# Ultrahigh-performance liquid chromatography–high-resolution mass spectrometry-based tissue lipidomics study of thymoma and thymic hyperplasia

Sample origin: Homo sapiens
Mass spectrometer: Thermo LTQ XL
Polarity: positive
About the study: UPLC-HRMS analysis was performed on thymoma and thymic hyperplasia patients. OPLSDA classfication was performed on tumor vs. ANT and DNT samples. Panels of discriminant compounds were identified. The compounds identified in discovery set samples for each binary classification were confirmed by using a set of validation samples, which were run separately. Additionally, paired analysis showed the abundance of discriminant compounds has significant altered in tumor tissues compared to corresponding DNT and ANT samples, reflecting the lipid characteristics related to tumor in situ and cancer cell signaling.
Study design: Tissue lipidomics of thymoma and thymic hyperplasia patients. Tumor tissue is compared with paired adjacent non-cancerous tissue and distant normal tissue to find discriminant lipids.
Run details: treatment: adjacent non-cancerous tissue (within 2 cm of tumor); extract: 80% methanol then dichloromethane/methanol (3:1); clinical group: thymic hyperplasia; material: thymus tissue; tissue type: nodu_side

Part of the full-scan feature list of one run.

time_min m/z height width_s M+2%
7.14 189.770 4.1e4 12 -
7.14 759.002 2.3e4 14 -
7.14 759.744 2.0e4 13 -
7.14 760.001 2.0e4 7 -
7.14 758.132 1.9e4 6 -
7.14 761.003 1.8e4 15 -
7.14 758.909 1.7e4 15 -
7.14 758.025 1.6e4 13 -
7.14 759.091 1.4e4 6 -
7.14 794.051 1.4e4 6 -
7.14 758.151 1.4e4 15 -
7.14 761.037 1.2e4 9 -
7.14 757.973 1.1e4 8 -
7.16 168.573 1.2e5 8 -
7.16 758.312 3.3e4 10 -
7.16 759.729 3.0e4 10 -
7.16 759.448 2.8e4 15 -
7.16 759.713 2.4e4 14 -
7.16 759.824 2.1e4 10 -
7.16 168.684 1.7e4 9 -
7.16 759.140 1.7e4 11 -
7.16 758.126 1.5e4 12 -
7.16 761.254 1.4e4 11 -
7.16 760.168 1.4e4 5 -
7.16 760.143 1.3e4 5 -
7.16 763.580 1.2e4 12 -
7.17 189.645 6.8e4 19 -
7.17 758.771 3.6e4 13 -
7.17 758.848 2.8e4 10 -
7.17 758.327 2.7e4 12 -
7.17 758.958 2.3e4 10 -
7.17 758.978 2.2e4 7 -
7.17 758.952 2.2e4 9 -
7.17 759.843 1.9e4 12 -
7.17 758.990 1.7e4 16 -
7.19 758.670 1.0e5 12 -
7.19 759.527 9.5e4 13 -
7.19 758.480 9.5e4 12 -
7.19 758.657 8.2e4 16 -
7.19 759.673 5.2e4 10 -
7.19 760.618 3.3e4 20 -
7.19 198.713 2.8e4 5 -
7.19 758.233 2.4e4 18 -
7.19 759.806 2.0e4 11 -
7.19 758.204 1.9e4 13 -
7.19 794.854 1.9e4 9 -
7.19 758.914 1.9e4 4 -
7.19 834.567 1.8e4 9 -
7.19 774.540 1.7e4 17 -
7.19 764.674 1.4e4 13 -
7.19 759.218 1.3e4 7 -
7.19 758.095 1.3e4 8 -
7.19 752.540 1.3e4 13 -
7.19 761.097 1.2e4 9 -
7.20 196.835 4.5e4 4 -
7.20 189.895 2.9e4 18 -
7.20 820.582 2.7e4 14 -
7.20 758.258 2.1e4 15 -
7.20 758.241 2.1e4 15 -
7.20 769.557 2.0e4 9 -
7.20 759.962 1.7e4 6 -
7.20 759.201 1.6e4 4 -
7.20 759.815 1.5e4 9 -
7.20 796.520 1.4e4 14 -
7.20 875.538 1.2e4 15 -
7.21 759.517 7.4e4 14 -
7.21 758.385 3.7e4 16 -
7.21 273.493 3.4e4 9 -
7.21 171.463 2.5e4 8 -
7.21 758.971 2.0e4 11 -
7.21 196.918 1.3e4 27 -
7.23 171.352 2.5e4 10 -
7.23 758.900 1.9e4 16 -
7.23 785.685 1.6e4 15 -
7.23 192.977 1.3e4 11 -
7.23 760.895 1.3e4 7 -
7.23 759.085 1.2e4 8 -
7.24 784.533 1.1e5 11 17
7.24 784.641 8.9e4 12 -
7.24 784.509 6.0e4 12 -
7.24 784.517 6.0e4 18 -
7.24 759.656 4.4e4 17 -
7.24 758.352 3.7e4 5 -
7.24 784.480 3.6e4 8 -
7.24 785.668 2.5e4 14 -
7.24 192.855 2.4e4 12 -
7.24 784.431 2.2e4 12 -
7.24 784.316 1.5e4 9 -
7.24 192.984 1.2e4 12 -
7.24 792.565 1.2e4 5 -
7.26 784.422 2.9e4 12 -
7.26 835.624 2.0e4 7 -
7.26 196.399 1.9e4 16 -
7.26 745.629 1.5e4 11 -
7.26 784.292 1.4e4 7 -
7.26 839.547 1.2e4 7 -
7.27 682.557 3.2e4 11 -
7.27 198.719 2.8e4 15 -
7.27 784.464 2.7e4 12 -
7.27 759.657 1.9e4 7 -
7.27 784.308 1.4e4 15 -
7.27 784.328 1.3e4 8 -
7.27 784.335 1.3e4 12 -
7.29 784.690 3.4e4 14 28
7.29 784.471 3.2e4 15 -
7.29 784.487 2.9e4 15 -
7.29 784.397 2.8e4 5 -
7.29 784.446 2.7e4 9 -
7.29 784.766 2.6e4 11 -
7.29 784.410 2.3e4 10 -
7.29 784.365 1.7e4 9 -
7.30 785.612 8.8e4 15 34
7.30 784.632 8.1e4 10 -
7.30 784.649 5.7e4 17 -
7.30 782.589 2.1e4 12 -
7.30 785.675 2.1e4 13 -
7.30 785.501 2.0e4 14 -
7.30 784.828 1.7e4 11 -
7.30 784.903 1.6e4 10 -
7.30 760.545 1.6e4 7 -
7.30 784.390 1.5e4 8 -
7.30 785.733 1.4e4 7 -
7.30 785.369 1.4e4 5 -
7.33 784.520 6.3e4 7 15
7.33 705.571 2.7e4 4 -
7.33 786.561 2.5e4 15 -
7.33 784.453 2.3e4 18 -
7.33 784.439 2.1e4 5 -
7.33 784.347 2.1e4 4 -
7.33 794.605 1.7e4 20 -
7.33 785.720 1.2e4 13 -
7.35 792.604 2.9e4 10 -
7.35 690.506 2.5e4 12 -
7.35 198.721 2.3e4 5 -
7.35 736.584 1.9e4 13 -
7.35 786.552 1.9e4 16 -
7.35 785.417 1.4e4 7 -
7.35 900.550 1.2e4 12 -
7.35 785.709 1.2e4 17 -
7.36 705.557 2.8e4 4 -
7.36 785.475 1.4e4 5 -
7.36 786.638 1.3e4 6 -
7.39 780.553 9.5e4 13 -
7.39 854.572 8.2e4 9 13
7.39 769.545 5.4e4 13 -
7.39 740.547 3.3e4 10 -
7.39 784.683 2.8e4 16 -
7.39 740.496 2.5e4 9 -
7.39 625.486 1.6e4 5 -
7.39 429.157 1.6e4 6 -
7.39 965.596 1.4e4 7 -
7.41 632.523 4.2e4 11 -
7.41 706.544 1.5e4 13 -
7.41 768.586 1.1e4 13 -
7.42 910.627 1.2e4 12 -
7.44 196.841 2.9e4 6 -
7.44 198.722 1.4e4 7 -
7.45 705.658 1.4e4 13 -
7.45 176.399 1.1e4 14 -
7.47 627.532 3.2e4 14 -
7.47 196.835 2.9e4 4 -
7.47 705.637 1.9e4 12 -
7.47 810.662 1.6e4 15 -
7.48 811.563 1.7e4 5 -
7.48 706.567 1.6e4 6 -
7.48 834.620 1.3e4 8 -
7.50 932.618 6.8e4 14 16
7.50 887.563 5.3e4 12 -
7.50 811.637 1.8e4 7 -
7.50 762.598 1.1e4 11 -
7.51 100.734 4.2e4 9 -
7.51 810.668 1.7e4 5 -
7.53 864.637 1.5e4 7 -
7.53 628.536 1.3e4 14 -
7.54 524.502 5.4e4 10 -
7.54 957.525 1.3e4 12 -
7.54 904.482 1.3e4 7 -
7.56 904.551 3.6e4 14 -
7.56 810.641 3.5e4 13 -
7.56 904.641 3.2e4 7 -
7.56 824.612 3.0e4 14 -
7.56 811.566 2.0e4 6 -
7.56 808.548 1.9e4 8 -
7.56 904.514 1.5e4 6 -
7.56 766.610 1.5e4 5 -
7.56 904.685 1.4e4 5 -
7.57 811.578 2.2e4 13 -
7.57 811.629 1.8e4 5 -
7.57 766.600 1.2e4 11 -
7.57 904.663 1.2e4 14 -
7.59 930.602 6.8e4 18 -
7.59 844.618 1.7e4 7 -
7.59 429.161 1.3e4 8 -
7.60 769.581 2.5e4 9 -
7.60 906.620 2.2e4 4 -
7.62 785.622 1.2e5 11 -
7.62 810.558 3.5e4 15 -
7.62 784.468 3.3e4 20 -
7.62 808.556 1.8e4 4 -
7.62 784.814 1.8e4 13 -
7.62 720.584 1.7e4 4 -
7.62 720.521 1.2e4 10 -
7.63 784.486 4.7e4 14 -
7.63 785.397 1.2e4 10 -
7.65 784.673 4.9e4 15 -
7.65 787.610 3.0e4 13 -
7.65 806.564 2.8e4 38 -
7.66 750.533 7.0e4 13 -
7.66 273.493 2.1e4 18 -
7.66 812.625 1.5e4 9 -
7.66 786.535 1.4e4 17 -
7.68 196.835 3.4e4 4 -
7.68 786.617 2.5e4 11 -
7.68 784.342 2.3e4 9 -
7.68 784.840 2.0e4 10 -
7.68 785.744 1.9e4 8 -
7.68 785.689 1.9e4 16 -
7.68 784.787 1.7e4 19 -
7.68 785.449 1.6e4 12 -
7.68 785.425 1.6e4 8 -
7.68 784.326 1.5e4 13 -
7.69 196.149 4.4e4 18 -
7.69 196.274 1.5e4 12 -
7.69 784.906 1.4e4 12 -
7.69 784.849 1.4e4 16 -
7.69 784.318 1.3e4 21 -
7.69 784.234 1.3e4 13 -
7.69 785.463 1.3e4 13 -
7.69 627.489 1.2e4 4 -
7.71 784.531 8.3e4 13 13
7.71 786.625 3.0e4 13 -
7.71 818.564 2.7e4 13 -
7.71 784.912 1.8e4 13 -
7.71 786.638 1.6e4 9 -
7.71 784.895 1.5e4 4 -
7.71 784.265 1.5e4 12 -
7.71 834.620 1.4e4 8 -
7.71 900.550 1.3e4 13 -
7.72 785.549 8.1e4 15 -
7.72 198.710 2.5e4 11 -
7.72 785.508 2.5e4 9 -
7.72 784.402 1.9e4 6 -
7.72 784.296 1.7e4 9 -
7.72 784.930 1.7e4 12 -
7.72 785.779 1.3e4 10 -
7.72 845.620 1.2e4 13 -
7.74 784.662 7.6e4 13 16
7.74 774.543 7.5e4 13 -
7.74 784.832 1.7e4 12 -
7.74 784.308 1.4e4 16 -
7.75 784.631 8.9e4 15 -
7.75 811.568 3.7e4 16 -
7.75 811.557 2.4e4 13 -
7.75 784.457 2.3e4 21 -
7.77 785.612 1.2e5 11 -
7.77 762.528 1.1e5 20 -
7.77 810.543 3.4e4 10 -
7.77 810.504 2.1e4 16 -
7.78 196.830 3.8e4 3 -
7.78 810.528 2.4e4 12 -
7.78 202.652 2.2e4 16 -
7.78 794.837 1.9e4 10 -
7.78 832.579 1.6e4 11 -
7.80 810.630 8.7e4 14 -
7.80 785.565 7.4e4 7 -
7.80 810.566 6.5e4 17 -
7.80 810.652 4.3e4 14 -
7.80 810.517 2.7e4 14 -
7.80 810.671 2.6e4 8 -
7.80 810.688 2.1e4 16 -
7.80 810.487 1.9e4 10 -
7.80 810.721 1.3e4 12 -
7.80 810.441 1.2e4 11 -
7.80 746.590 1.2e4 14 -
7.83 196.835 3.3e4 14 -
7.83 778.539 1.9e4 10 -
7.83 811.712 1.3e4 7 -
7.83 202.903 1.2e4 12 -
7.84 811.636 3.8e4 18 -
7.84 494.564 1.1e4 14 -
7.87 816.571 1.4e4 12 -
7.87 810.507 1.2e4 9 -
7.89 774.601 4.0e4 11 -
7.89 810.678 2.6e4 14 -
7.89 810.493 1.9e4 15 -
7.89 810.703 1.6e4 8 -
7.89 743.603 1.1e4 14 -
7.90 784.507 2.0e4 5 -
7.92 184.073 1.4e4 58 -
7.92 608.590 1.2e4 26 -
7.92 794.859 1.2e4 14 -
7.93 638.213 2.9e4 12 -
7.95 562.529 7.4e4 26 -
7.95 768.553 3.1e4 6 -
7.95 198.717 1.5e4 9 -
7.96 607.587 3.0e4 23 -
7.96 614.176 2.9e4 13 -
7.96 633.602 1.3e4 13 -
7.98 768.665 1.6e4 16 -
7.98 807.634 1.2e4 15 -
7.99 192.150 1.5e4 16 -
7.99 198.710 1.4e4 11 -
8.02 769.624 3.4e4 11 -
8.04 768.563 7.2e4 8 -
8.04 768.633 3.3e4 11 26
8.04 795.561 1.7e4 17 -
8.04 768.711 1.1e4 6 -
8.06 769.567 6.5e4 11 -
8.06 198.712 1.4e4 16 -
8.06 794.727 1.1e4 12 -
8.07 818.566 3.5e4 14 -
8.07 795.570 2.7e4 8 -
8.07 768.529 2.0e4 5 -
8.07 198.654 1.8e4 15 -
8.07 768.490 1.5e4 12 -
8.09 702.586 6.0e4 13 -
8.09 795.636 4.4e4 16 -
8.09 795.667 1.4e4 15 -
8.10 792.573 9.0e4 14 80
8.10 816.584 1.8e4 5 -
8.10 795.533 1.4e4 9 -
8.13 814.558 3.3e4 13 -
8.13 196.836 2.4e4 13 -
8.13 810.560 2.0e4 8 -
8.13 819.569 1.7e4 13 -
8.13 794.547 1.7e4 9 -
8.13 104.070 1.4e4 9 -
8.15 794.512 1.9e4 15 -
8.15 794.528 1.5e4 17 -
8.15 794.486 1.3e4 14 -
8.16 794.569 6.6e4 16 -
8.16 528.306 1.4e4 13 -
8.18 794.678 2.1e4 5 -
8.18 810.676 1.7e4 6 -
8.19 522.522 1.2e4 15 -
8.21 588.544 2.7e4 43 -
8.21 810.550 2.7e4 16 -
8.21 810.660 1.7e4 8 -
8.21 810.490 1.3e4 16 -
8.21 810.504 1.2e4 17 -
8.22 810.539 1.6e4 9 -
8.25 810.523 2.7e4 8 -
8.25 810.665 2.6e4 15 -
8.25 810.541 2.4e4 4 -
8.25 834.520 1.6e4 5 -
8.25 834.688 1.2e4 15 -
8.27 834.539 1.6e4 5 -
8.27 836.658 1.2e4 8 -
8.28 724.550 4.1e4 14 -
8.28 724.495 2.8e4 10 -
8.28 835.633 2.2e4 14 -
8.30 724.559 3.3e4 8 -
8.30 835.562 1.7e4 9 -
8.30 202.653 1.5e4 19 -
8.31 837.595 1.3e4 15 -
8.33 745.545 1.3e4 12 -
8.34 640.551 4.9e4 21 -
8.36 268.300 1.1e5 12 -
8.36 269.284 1.5e4 9 -
8.36 834.546 1.4e4 13 -
8.36 724.483 1.2e4 7 -
8.36 746.508 1.2e4 11 -
8.37 810.669 1.5e4 10 -
8.37 820.641 1.2e4 10 -
8.37 607.376 1.2e4 7 -
8.39 810.568 5.4e4 12 -
8.39 834.567 3.1e4 12 -
8.39 724.500 3.0e4 10 -
8.39 311.330 3.0e4 14 -
8.39 836.580 2.1e4 15 -
8.39 641.554 2.0e4 13 -
8.39 711.520 2.0e4 16 -
8.39 714.586 1.9e4 13 -
8.39 708.536 1.6e4 7 -
8.39 810.508 1.3e4 11 -
8.41 836.642 2.6e4 18 -
8.41 810.551 2.1e4 10 -
8.41 724.561 2.0e4 10 -
8.41 744.562 1.6e4 18 -
8.41 744.616 1.6e4 14 -
8.42 604.579 1.8e4 12 -
8.44 800.617 1.7e4 12 -
8.45 736.542 6.3e4 14 -
8.45 196.837 2.7e4 23 -
8.45 171.149 2.4e4 34 -
8.45 583.510 1.2e4 12 -
8.48 658.539 4.6e4 12 -
8.48 384.346 1.8e4 36 -
8.48 680.462 1.3e4 5 -
8.50 792.587 3.9e4 11 -
8.50 582.507 3.4e4 13 -
8.51 930.603 3.3e4 13 -
8.51 836.579 1.8e4 9 -
8.51 744.627 1.7e4 12 -
8.51 610.539 1.4e4 7 -
8.53 237.091 1.0e5 59 -
8.53 100.736 5.5e4 11 -
8.53 732.553 3.6e4 10 -
8.53 780.551 3.3e4 13 -
8.53 666.567 1.5e4 9 -
